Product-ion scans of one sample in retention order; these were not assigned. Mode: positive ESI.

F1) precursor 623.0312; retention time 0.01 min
288.9282 ... 9
290.9238 ... 9
331.9521 ... 15
393.9703 ... 22
413.9798 ... 12
415.9740 ... 21
455.9897 ... 15
457.9764 ... 9
475.9929 ... 16
477.9929 ... 38
540.0071 ... 72
558.0150 ... 26
559.0240 ... 10
623.0315 ... 100

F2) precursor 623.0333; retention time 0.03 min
289.9464 ... 13
333.9477 ... 9
351.9631 ... 9
393.9689 ... 15
413.9803 ... 13
415.9774 ... 15
455.9895 ... 12
475.9926 ... 25
477.9881 ... 26
540.0082 ... 83
541.0087 ... 12
558.0154 ... 27
559.0172 ... 10
623.0332 ... 100

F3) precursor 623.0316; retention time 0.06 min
289.9438 ... 13
291.9435 ... 10
351.9583 ... 13
393.9696 ... 15
413.9784 ... 15
415.9727 ... 17
455.9874 ... 23
457.9852 ... 10
475.9916 ... 15
477.9880 ... 42
540.0046 ... 83
541.0042 ... 13
558.0183 ... 32
623.0303 ... 100

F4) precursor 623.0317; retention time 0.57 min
247.9305 ... 9
351.9592 ... 19
393.9739 ... 10
396.9481 ... 13
413.9733 ... 11
415.9731 ... 9
455.9916 ... 11
475.9918 ... 25
477.9895 ... 32
478.9919 ... 11
540.0063 ... 100
541.0058 ... 18
558.0170 ... 42
623.0305 ... 63

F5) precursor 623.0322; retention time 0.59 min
269.9395 ... 10
331.9541 ... 15
393.9709 ... 20
413.9747 ... 13
414.9813 ... 11
415.9695 ... 15
455.9864 ... 19
475.9922 ... 37
477.9888 ... 44
519.9966 ... 11
540.0070 ... 61
541.0041 ... 12
558.0194 ... 19
623.0323 ... 100

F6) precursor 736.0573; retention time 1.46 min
115.0386 ... 15
212.0071 ... 18
343.8688 ... 15
363.9903 ... 10
377.1998 ... 11
557.7475 ... 11
605.8186 ... 10
607.7724 ... 10
618.7302 ... 9
644.0116 ... 100
645.0222 ... 12
645.1031 ... 12
646.0295 ... 10
685.0648 ... 13

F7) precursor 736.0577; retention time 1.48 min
115.0378 ... 13
164.9315 ... 9
534.7095 ... 8
544.9210 ... 10
552.8989 ... 9
578.8626 ... 12
605.7548 ... 8
625.1995 ... 8
626.9304 ... 8
644.0126 ... 100
645.0065 ... 22
645.0382 ... 25
646.0064 ... 8
646.5122 ... 8

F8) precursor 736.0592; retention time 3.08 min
115.0379 ... 11
200.9705 ... 9
243.8068 ... 11
294.0005 ... 11
386.0182 ... 11
418.4968 ... 8
515.7403 ... 9
544.8374 ... 9
588.8629 ... 10
604.8548 ... 9
637.7474 ... 9
644.0074 ... 100
645.0117 ... 9
649.5028 ... 10

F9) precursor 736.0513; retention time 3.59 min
115.0364 ... 23
466.8737 ... 8
478.7645 ... 7
514.2382 ... 8
516.8289 ... 8
528.8054 ... 12
552.9082 ... 9
644.0118 ... 100
644.9059 ... 8
645.0189 ... 29
645.1078 ... 9
647.9990 ... 7
697.9917 ... 9
718.8158 ... 7

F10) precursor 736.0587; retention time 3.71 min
257.0010 ... 10
296.9866 ... 12
301.0944 ... 12
394.8516 ... 13
403.8727 ... 11
521.9247 ... 12
569.8816 ... 10
591.9486 ... 11
609.9393 ... 10
612.1505 ... 12
622.0300 ... 12
644.0115 ... 100
645.0125 ... 14
646.0211 ... 11

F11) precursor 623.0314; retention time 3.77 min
331.9509 ... 14
351.9651 ... 17
371.9666 ... 13
393.9691 ... 12
395.9690 ... 17
413.9709 ... 18
415.9753 ... 16
455.9872 ... 34
475.9973 ... 16
477.9875 ... 37
540.0062 ... 64
541.0098 ... 17
558.0130 ... 32
623.0316 ... 100

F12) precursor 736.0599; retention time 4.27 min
108.1044 ... 11
115.0355 ... 10
115.0538 ... 10
118.0496 ... 8
131.0020 ... 15
151.0037 ... 9
157.0577 ... 11
201.0325 ... 9
481.7966 ... 9
612.9582 ... 10
642.9235 ... 9
644.0117 ... 100
645.0165 ... 19
646.0220 ... 11

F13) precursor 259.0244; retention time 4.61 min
76.9299 ... 13
82.9799 ... 15
97.0650 ... 14
98.9824 ... 14
104.9794 ... 15
131.0037 ... 100
149.0111 ... 32
166.9780 ... 11
167.0186 ... 11
168.9746 ... 13
175.0642 ... 14
177.0265 ... 12
184.9870 ... 20
257.0968 ... 17

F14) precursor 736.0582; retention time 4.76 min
166.0620 ... 15
172.9928 ... 17
269.9491 ... 12
455.1158 ... 11
462.8025 ... 16
510.7913 ... 14
546.1099 ... 12
578.7673 ... 12
591.5146 ... 11
609.0421 ... 14
622.0278 ... 15
644.0071 ... 100
645.0197 ... 17
678.9858 ... 11

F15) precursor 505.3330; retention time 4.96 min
78.0025 ... 9
98.1059 ... 10
120.8588 ... 9
131.0044 ... 8
181.1072 ... 10
184.1401 ... 9
226.1068 ... 8
273.1626 ... 9
336.8387 ... 8
353.9946 ... 9
389.2512 ... 9
406.8953 ... 8
496.3033 ... 9
505.3324 ... 100

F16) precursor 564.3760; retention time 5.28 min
150.1233 ... 39
222.8576 ... 58
222.8873 ... 47
252.1334 ... 64
299.1803 ... 42
308.8676 ... 44
328.2406 ... 49
328.8607 ... 53
332.9283 ... 41
334.8680 ... 40
374.7755 ... 40
505.3340 ... 44
507.0917 ... 46
564.3753 ... 100

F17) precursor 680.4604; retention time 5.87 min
115.0325 ... 34
184.0699 ... 31
279.1615 ... 27
309.9690 ... 33
361.2573 ... 39
382.8380 ... 40
394.9587 ... 31
473.0363 ... 25
485.2850 ... 32
496.8526 ... 31
531.7949 ... 33
565.2842 ... 30
675.4783 ... 26
680.4663 ... 100

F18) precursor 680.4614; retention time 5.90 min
151.0076 ... 62
218.1171 ... 80
405.2769 ... 77
416.7908 ... 83
421.9648 ... 97
423.9558 ... 100
428.9022 ... 77
488.1488 ... 63
501.0931 ... 75
564.9960 ... 89
589.6836 ... 72
622.0342 ... 89
657.1347 ... 66
680.4646 ... 91

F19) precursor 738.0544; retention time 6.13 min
86.0993 ... 12
115.0368 ... 11
164.0087 ... 13
281.1645 ... 16
564.4999 ... 12
565.5157 ... 15
644.0101 ... 100
644.0759 ... 11
645.0139 ... 40
645.2242 ... 12
646.0193 ... 14
699.4790 ... 12
734.2903 ... 13
735.5728 ... 18

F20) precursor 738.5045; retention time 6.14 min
117.0904 ... 25
149.0121 ... 30
184.0712 ... 26
261.2346 ... 32
277.8210 ... 26
313.2742 ... 35
351.9029 ... 29
365.2198 ... 25
427.1415 ... 28
512.7334 ... 34
587.3248 ... 29
644.0104 ... 94
735.0169 ... 29
738.5063 ... 100

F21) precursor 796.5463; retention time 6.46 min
117.0907 ... 20
118.0930 ... 14
262.9570 ... 15
371.7687 ... 18
516.9745 ... 14
619.2653 ... 16
634.2095 ... 18
659.5890 ... 22
689.0988 ... 23
698.7653 ... 17
759.1639 ... 16
774.0462 ... 16
778.0389 ... 14
796.5455 ... 100

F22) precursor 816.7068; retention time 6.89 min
86.0975 ... 14
184.0724 ... 100
185.0747 ... 18
194.0815 ... 12
285.0042 ... 9
540.7070 ... 10
562.2355 ... 8
577.0759 ... 11
631.0140 ... 10
634.6044 ... 10
675.6299 ... 11
679.0586 ... 8
781.1797 ... 10
783.4315 ... 9

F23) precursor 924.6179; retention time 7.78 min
115.0731 ... 9
151.0137 ... 10
162.0739 ... 19
184.0701 ... 9
313.2713 ... 9
591.5336 ... 25
592.5364 ... 9
594.5551 ... 9
650.3754 ... 9
779.5473 ... 9
811.3625 ... 9
869.8112 ... 10
922.0105 ... 100
923.0168 ... 26

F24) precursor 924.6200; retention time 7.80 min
144.0699 ... 7
162.0750 ... 6
184.0647 ... 6
187.1493 ... 8
354.3043 ... 7
590.5243 ... 7
591.5313 ... 10
592.5294 ... 15
600.9460 ... 6
666.0266 ... 6
919.4471 ... 6
922.0095 ... 100
923.0209 ... 32
924.6238 ... 6

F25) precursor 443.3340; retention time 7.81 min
120.0494 ... 12
188.0694 ... 8
228.7568 ... 11
267.0143 ... 12
299.1389 ... 12
337.2038 ... 13
341.2565 ... 13
343.2240 ... 7
385.2298 ... 10
396.2792 ... 9
399.2208 ... 5
400.2383 ... 11
400.6997 ... 6
443.3336 ... 100

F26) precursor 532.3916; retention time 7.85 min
117.0947 ... 69
164.9315 ... 55
164.9494 ... 46
207.1093 ... 51
223.9984 ... 53
235.0196 ... 76
304.2453 ... 51
322.9282 ... 48
338.0180 ... 43
461.1786 ... 46
481.2552 ... 56
528.5723 ... 68
530.2888 ... 56
532.3882 ... 100

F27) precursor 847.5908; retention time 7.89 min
87.0425 ... 45
87.0573 ... 17
184.0734 ... 100
185.0846 ... 26
203.1237 ... 16
228.1799 ... 16
261.1693 ... 15
475.3389 ... 14
492.9917 ... 15
662.6179 ... 15
725.5460 ... 18
789.4847 ... 15
792.6067 ... 14
825.5503 ... 13

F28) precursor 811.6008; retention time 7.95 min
86.1068 ... 6
95.0855 ... 6
99.0829 ... 10
184.0729 ... 100
186.0818 ... 5
207.9979 ... 14
264.0213 ... 6
265.2437 ... 7
282.2788 ... 6
373.0416 ... 7
413.2755 ... 6
511.7349 ... 6
779.6073 ... 6
811.5936 ... 6

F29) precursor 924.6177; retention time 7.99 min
162.0768 ... 39
163.0807 ... 15
173.0737 ... 11
251.1365 ... 10
257.8433 ... 13
313.2777 ... 11
334.0946 ... 13
591.5380 ... 40
592.5462 ... 12
593.5406 ... 10
921.2307 ... 10
921.9307 ... 11
922.0073 ... 100
923.0038 ... 27

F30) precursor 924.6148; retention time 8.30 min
129.1363 ... 10
145.0473 ... 8
162.0775 ... 25
163.0778 ... 8
203.1323 ... 10
512.1985 ... 9
591.5370 ... 45
592.5396 ... 16
593.5372 ... 8
615.6339 ... 8
842.5320 ... 8
852.3579 ... 8
922.0118 ... 100
923.0143 ... 13

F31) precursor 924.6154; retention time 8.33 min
88.0357 ... 16
162.0759 ... 26
353.3098 ... 14
489.3047 ... 14
573.4904 ... 13
591.5317 ... 42
591.6024 ... 12
592.5395 ... 58
599.4910 ... 16
790.0105 ... 12
890.9139 ... 12
922.0105 ... 100
922.2035 ... 15
923.0262 ... 57

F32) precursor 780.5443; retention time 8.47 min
146.9815 ... 21
147.0074 ... 13
184.0705 ... 100
184.0969 ... 23
284.1523 ... 13
576.5265 ... 18
599.5084 ... 14
721.4800 ... 26
722.5035 ... 12
722.5411 ... 17
723.5675 ... 16
724.5007 ... 13
760.7793 ... 13
780.5372 ... 15

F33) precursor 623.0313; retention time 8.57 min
250.9139 ... 9
264.2650 ... 19
291.9370 ... 10
331.9565 ... 11
393.9792 ... 13
413.9703 ... 16
415.9732 ... 11
455.9864 ... 13
457.9785 ... 17
475.9987 ... 30
477.9860 ... 31
540.0067 ... 61
558.0156 ... 29
623.0271 ... 100

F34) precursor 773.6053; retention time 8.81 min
109.1048 ... 15
125.0019 ... 14
126.0643 ... 14
139.0976 ... 14
184.0736 ... 100
185.0799 ... 13
195.0148 ... 16
253.2608 ... 13
267.3128 ... 14
275.1963 ... 13
591.5811 ... 13
628.5561 ... 14
633.5683 ... 16
716.8229 ... 13

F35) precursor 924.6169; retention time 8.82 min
162.0752 ... 76
186.0846 ... 13
313.2736 ... 30
314.2763 ... 21
353.3016 ... 21
383.6864 ... 15
591.5359 ... 100
592.5416 ... 59
921.6061 ... 22
922.0102 ... 100
922.1768 ... 17
922.6042 ... 17
923.0120 ... 27
924.6096 ... 16

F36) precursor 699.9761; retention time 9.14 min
86.0955 ... 12
99.1006 ... 9
157.1048 ... 10
175.1366 ... 9
184.0735 ... 100
186.1223 ... 17
215.1442 ... 8
233.1724 ... 9
244.1634 ... 10
257.2179 ... 10
291.2172 ... 10
451.3317 ... 8
603.5696 ... 9
699.9687 ... 15

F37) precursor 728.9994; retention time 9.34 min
53.0099 ... 5
99.0808 ... 5
117.0904 ... 5
175.1366 ... 7
176.1405 ... 5
184.0740 ... 100
185.0752 ... 9
186.1223 ... 5
397.2652 ... 4
537.5168 ... 4
576.9890 ... 5
589.5101 ... 7
591.5313 ... 25
676.6509 ... 4

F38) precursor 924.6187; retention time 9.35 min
71.9113 ... 9
146.9842 ... 11
162.0766 ... 29
227.1451 ... 11
305.9825 ... 15
406.9112 ... 9
565.9695 ... 9
591.5345 ... 73
592.5364 ... 26
593.5487 ... 17
600.5262 ... 9
922.0100 ... 100
923.0104 ... 34
924.6085 ... 10

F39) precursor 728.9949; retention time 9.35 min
117.0883 ... 8
131.0180 ... 5
175.1366 ... 6
176.1365 ... 5
181.9588 ... 5
184.0738 ... 100
185.0814 ... 5
186.1198 ... 7
206.1407 ... 5
215.1435 ... 5
591.5319 ... 29
592.5386 ... 6
714.5957 ... 5
726.5510 ... 5

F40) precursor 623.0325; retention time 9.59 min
252.2670 ... 27
264.2686 ... 75
265.2737 ... 16
289.9471 ... 21
393.9635 ... 14
455.9881 ... 28
457.9763 ... 13
475.9908 ... 17
477.9876 ... 28
478.9839 ... 13
540.0084 ... 100
558.0132 ... 31
619.3704 ... 20
623.0320 ... 67

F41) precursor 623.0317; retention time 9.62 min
264.2690 ... 39
265.2720 ... 20
282.2782 ... 22
289.9511 ... 24
331.9547 ... 16
393.9718 ... 31
455.9892 ... 18
457.9820 ... 16
475.9939 ... 19
477.9828 ... 51
540.0063 ... 95
541.0077 ... 34
558.0183 ... 35
623.0324 ... 100

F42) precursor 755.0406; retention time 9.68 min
117.0894 ... 19
117.1053 ... 9
117.1505 ... 8
157.0973 ... 10
175.1321 ... 19
182.7800 ... 8
184.0733 ... 100
186.1217 ... 17
204.1571 ... 9
215.1423 ... 8
233.1731 ... 12
244.1684 ... 9
273.1851 ... 11
697.4857 ... 10

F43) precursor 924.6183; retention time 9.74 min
146.9805 ... 10
162.0744 ... 29
184.0741 ... 8
324.9992 ... 7
473.8915 ... 7
591.5311 ... 42
592.5397 ... 17
698.4788 ... 15
755.5529 ... 7
782.5606 ... 15
789.9971 ... 9
922.0106 ... 100
923.0151 ... 27
924.6299 ... 14

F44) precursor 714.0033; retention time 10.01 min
87.0427 ... 44
88.0486 ... 14
184.0739 ... 35
200.1192 ... 39
203.1272 ... 64
261.1694 ... 18
319.2126 ... 19
364.2552 ... 15
386.9557 ... 15
575.5020 ... 30
576.5057 ... 17
577.5182 ... 100
710.6149 ... 17
711.6380 ... 20

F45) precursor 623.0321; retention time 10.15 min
105.9880 ... 12
264.2680 ... 32
271.9381 ... 12
282.2750 ... 14
331.9567 ... 16
354.9411 ... 21
393.9645 ... 17
414.9611 ... 12
455.9913 ... 29
477.9887 ... 62
540.0076 ... 71
541.0042 ... 24
558.0171 ... 43
623.0334 ... 100

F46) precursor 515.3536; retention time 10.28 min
101.0630 ... 15
140.0697 ... 13
272.0519 ... 11
281.2965 ... 10
284.2649 ... 10
371.1572 ... 14
372.1498 ... 11
408.7818 ... 17
411.2677 ... 12
466.8975 ... 12
469.3533 ... 10
471.3105 ... 10
513.4216 ... 12
515.3515 ... 100

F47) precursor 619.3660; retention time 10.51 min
264.2712 ... 25
290.9255 ... 34
331.9891 ... 20
333.9532 ... 30
351.9549 ... 25
393.9684 ... 46
475.9854 ... 53
477.9903 ... 28
540.0051 ... 100
558.0203 ... 34
559.5095 ... 26
574.3632 ... 23
616.5732 ... 29
619.3679 ... 67

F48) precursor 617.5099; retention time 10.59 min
168.0088 ... 39
203.1770 ... 37
227.2045 ... 44
248.9733 ... 42
264.2624 ... 45
298.7326 ... 45
373.9435 ... 36
392.3270 ... 40
477.9848 ... 64
540.0079 ... 49
558.0056 ... 62
559.5078 ... 64
560.5196 ... 100
615.5780 ... 57

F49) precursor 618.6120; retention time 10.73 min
180.0811 ... 47
217.1226 ... 51
264.2625 ... 93
274.9259 ... 47
291.9450 ... 45
333.9440 ... 44
351.9635 ... 72
455.9860 ... 72
475.9976 ... 65
477.9968 ... 86
530.5066 ... 44
540.0072 ... 91
558.0192 ... 83
616.5734 ... 100

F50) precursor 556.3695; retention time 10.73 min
115.0792 ... 96
133.0875 ... 90
198.8735 ... 100
215.1587 ... 82
249.1398 ... 85
323.2588 ... 93
328.3083 ... 75
366.3600 ... 99
402.6822 ... 92
409.2678 ... 83
472.3742 ... 85
477.2993 ... 93
526.7269 ... 82
553.8495 ... 75

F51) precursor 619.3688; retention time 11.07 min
188.0065 ... 52
191.9602 ... 28
193.1518 ... 28
264.2683 ... 90
290.9407 ... 32
356.3506 ... 37
392.1662 ... 32
393.9691 ... 39
455.9837 ... 33
477.9808 ... 41
539.9990 ... 90
558.0188 ... 32
573.3595 ... 39
619.3708 ... 100

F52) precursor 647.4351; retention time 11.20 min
157.1199 ... 15
226.9504 ... 15
262.2529 ... 30
264.2709 ... 100
265.2713 ... 20
275.0779 ... 13
282.2796 ... 17
331.3448 ... 14
415.1161 ... 12
451.2434 ... 13
587.5660 ... 17
598.5938 ... 12
645.5228 ... 20
647.4342 ... 51

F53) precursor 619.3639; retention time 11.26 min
261.1673 ... 28
264.2632 ... 31
264.3035 ... 38
280.2651 ... 31
399.7372 ... 30
455.9851 ... 31
457.9951 ... 29
477.9842 ... 40
540.0064 ... 39
558.0250 ... 29
573.3553 ... 43
602.0358 ... 46
616.5818 ... 38
619.3691 ... 100

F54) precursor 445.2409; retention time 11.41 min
107.9764 ... 12
167.9245 ... 12
172.0322 ... 12
181.1582 ... 11
242.8614 ... 11
299.7688 ... 13
331.1754 ... 10
339.0792 ... 10
341.2056 ... 15
399.2354 ... 29
400.2409 ... 16
403.1991 ... 11
443.2949 ... 19
445.2369 ... 100

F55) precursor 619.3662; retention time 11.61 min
116.0772 ... 52
182.9790 ... 53
186.1277 ... 46
221.1156 ... 47
255.0577 ... 52
264.2628 ... 47
268.9828 ... 46
320.0871 ... 58
366.1394 ... 57
415.9716 ... 53
540.0140 ... 50
558.0314 ... 64
616.5865 ... 60
619.3668 ... 100

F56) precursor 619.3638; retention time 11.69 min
148.9515 ... 41
223.1334 ... 50
252.0351 ... 39
334.9222 ... 37
340.3903 ... 38
413.9748 ... 38
417.2431 ... 36
455.9897 ... 82
475.9891 ... 39
478.0059 ... 36
540.0071 ... 100
541.0068 ... 45
558.0214 ... 46
619.3696 ... 73

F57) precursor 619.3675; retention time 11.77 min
238.0127 ... 15
278.9026 ... 13
289.9372 ... 16
295.2120 ... 13
322.2073 ... 21
336.3264 ... 15
351.9929 ... 14
393.9724 ... 23
399.3284 ... 14
412.0240 ... 13
478.9955 ... 20
540.0081 ... 37
558.0190 ... 16
619.3682 ... 100

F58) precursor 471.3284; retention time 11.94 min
127.0931 ... 9
138.9033 ... 10
259.8034 ... 7
260.1624 ... 8
269.0186 ... 6
275.1534 ... 9
304.9805 ... 13
413.1173 ... 6
418.3132 ... 8
427.2676 ... 9
443.1340 ... 6
457.4545 ... 7
469.3696 ... 14
471.3252 ... 100

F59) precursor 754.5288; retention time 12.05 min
87.0446 ... 15
117.0880 ... 20
120.9656 ... 22
146.9846 ... 19
164.0052 ... 28
182.1300 ... 12
184.0734 ... 100
299.0589 ... 12
339.2754 ... 12
443.2548 ... 14
573.4858 ... 20
591.5450 ... 21
711.4790 ... 16
754.5375 ... 22

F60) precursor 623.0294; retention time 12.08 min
125.9927 ... 31
135.1105 ... 31
200.9502 ... 28
244.0140 ... 28
361.3580 ... 39
435.9360 ... 32
439.9337 ... 30
455.9871 ... 47
477.9899 ... 44
540.0029 ... 36
558.0098 ... 44
619.3641 ... 62
620.3671 ... 100
623.0322 ... 85

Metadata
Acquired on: maXis
This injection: run type: blank
Data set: CF Strains ASM Media
